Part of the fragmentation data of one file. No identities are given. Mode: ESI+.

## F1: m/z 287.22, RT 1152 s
161.110:15 175.030:23 187.184:9 213.133:13 222.963:9 225.187:22 230.213:11 242.207:10 245.288:9 251.301:16 260.165:16 268.262:100 269.170:54 270.338:18

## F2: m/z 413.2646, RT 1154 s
135.163:20 159.144:18 161.138:14 215.081:17 243.210:14 257.302:15 301.256:44 302.260:19 328.365:20 341.662:19 356.441:16 395.482:100 396.400:83 397.458:28

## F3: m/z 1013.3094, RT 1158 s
509.246:39 527.228:28 671.296:42 672.308:34 689.265:63 690.300:42 833.313:43 834.336:41 851.331:72 852.371:75 853.375:21 953.287:81 954.350:100 955.331:36

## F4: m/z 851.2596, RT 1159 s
347.174:18 509.210:33 510.269:39 527.262:41 528.302:49 671.297:26 672.261:62 689.266:40 690.286:100 691.254:12 791.378:26 792.296:96 793.298:19 834.357:22

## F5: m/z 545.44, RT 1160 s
429.413:6 431.462:6 473.505:8 485.414:11 486.545:7 487.346:10 498.472:10 499.466:22 500.428:10 501.387:8 509.615:7 526.431:61 527.462:100 528.484:51

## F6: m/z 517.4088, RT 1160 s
389.345:8 417.375:5 443.327:6 457.261:7 459.415:7 470.573:6 471.468:11 472.350:8 473.415:10 474.462:6 480.584:6 498.465:67 499.459:100 500.466:40

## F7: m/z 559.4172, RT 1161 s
443.479:6 459.543:6 487.555:11 499.456:8 500.388:8 501.410:9 512.500:6 513.498:18 514.455:9 515.402:10 516.481:6 540.441:64 541.494:100 542.494:45

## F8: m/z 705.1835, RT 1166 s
365.075:14 527.165:16 543.261:10 587.504:11 605.428:10 645.477:13 646.499:12 661.375:18 662.448:13 663.490:12 687.524:99 688.498:100 689.493:79 690.446:20

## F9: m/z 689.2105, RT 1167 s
347.205:26 348.187:25 365.194:21 366.194:19 509.213:34 510.254:76 511.328:17 527.295:41 528.281:100 529.273:21 630.305:75 631.305:20 672.400:20 673.450:12

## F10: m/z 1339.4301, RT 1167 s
671.324:28 689.314:17 833.301:31 851.395:38 995.385:36 1013.410:60 1014.394:28 1157.386:40 1158.424:20 1175.365:72 1176.386:36 1277.370:100 1278.410:51 1279.427:20

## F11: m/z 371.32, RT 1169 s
111.088:8 129.138:45 147.090:27 241.102:29 250.108:12 256.035:13 259.234:40 299.263:8 327.303:10 328.272:14 335.219:14 352.303:69 353.251:60 355.275:100

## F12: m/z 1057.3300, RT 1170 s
434.992:16 533.732:17 549.712:14 557.519:19 671.733:17 894.936:16 896.172:14 931.614:14 996.185:26 1011.683:16 1037.469:37 1038.075:100 1038.937:58 1039.817:28

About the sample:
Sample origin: Bacillus
MS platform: LTQ FT
Study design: Bacterial colonies of many Bacillus and Pseudomonas strains were analysed by nanoDESI MS/MS to build a molecular network of their metabolites. The design compares strains across two genera without treatments.
Material: bacterial colony
Method: nanoDESI LTQ FT
Title: MS/MS networking guided analysis of molecule and gene cluster families - Figure 1
